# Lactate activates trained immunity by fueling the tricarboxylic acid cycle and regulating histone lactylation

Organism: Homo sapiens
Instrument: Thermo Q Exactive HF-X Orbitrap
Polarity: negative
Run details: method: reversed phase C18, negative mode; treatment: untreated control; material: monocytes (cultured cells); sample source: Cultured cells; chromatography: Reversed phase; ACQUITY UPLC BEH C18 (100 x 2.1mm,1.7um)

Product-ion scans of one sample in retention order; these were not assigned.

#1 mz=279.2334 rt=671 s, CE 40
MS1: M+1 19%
| m/z | rel. int. |
|---|---|
| 279.2335 | 100 |
| 138.8562 | 1 |
| 69.8092 | 1 |
| 69.0187 | 1 |

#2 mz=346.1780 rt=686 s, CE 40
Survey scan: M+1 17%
| m/z | rel. int. |
|---|---|
| 346.1780 | 100 |
| 335.6610 | 1 |
| 303.8097 | 2 |
| 303.7919 | 2 |
| 223.2191 | 1 |
| 213.9491 | 2 |
| 208.9736 | 2 |
| 89.9234 | 1 |

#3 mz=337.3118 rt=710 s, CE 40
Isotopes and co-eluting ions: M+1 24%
| m/z | rel. int. |
|---|---|
| 337.3594 | 1 |
| 337.3119 | 100 |
| 337.2737 | 1 |
| 337.2641 | 1 |

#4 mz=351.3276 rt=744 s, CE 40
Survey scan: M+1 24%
| m/z | rel. int. |
|---|---|
| 351.3277 | 100 |
| 335.0744 | 2 |
| 303.8002 | 2 |
| 271.1492 | 1 |
| 165.0618 | 1 |
| 133.8317 | 1 |

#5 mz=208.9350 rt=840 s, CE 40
| m/z | rel. int. |
|---|---|
| 180.9667 | 57 |
| 154.9484 | 100 |
| 147.0379 | 52 |
| 65.0224 | 46 |

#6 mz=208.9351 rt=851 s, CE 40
| m/z | rel. int. |
|---|---|
| 185.8456 | 76 |
| 174.0101 | 74 |
| 172.9581 | 74 |
| 154.9476 | 100 |
| 113.1400 | 82 |
| 72.0134 | 85 |
| 54.8961 | 67 |

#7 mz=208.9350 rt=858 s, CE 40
| m/z | rel. int. |
|---|---|
| 207.4019 | 60 |
| 204.6226 | 65 |
| 180.9669 | 100 |
| 167.7144 | 60 |
| 146.9763 | 58 |
| 106.4360 | 62 |
| 106.3735 | 49 |
| 100.8980 | 52 |
| 98.7794 | 52 |
| 54.7246 | 51 |
| 51.5694 | 46 |

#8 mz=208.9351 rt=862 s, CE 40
| m/z | rel. int. |
|---|---|
| 180.9667 | 100 |
| 180.7925 | 68 |
| 172.0862 | 68 |
| 163.0903 | 68 |
| 134.1398 | 75 |
| 83.9094 | 86 |
| 78.9592 | 84 |
| 57.9918 | 65 |
| 51.9956 | 66 |

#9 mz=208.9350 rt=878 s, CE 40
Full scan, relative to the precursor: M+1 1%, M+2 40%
| m/z | rel. int. |
|---|---|
| 171.1568 | 76 |
| 154.9478 | 100 |
| 108.1487 | 79 |
| 100.9354 | 86 |
| 82.0234 | 84 |
| 79.9198 | 70 |
| 52.9450 | 88 |
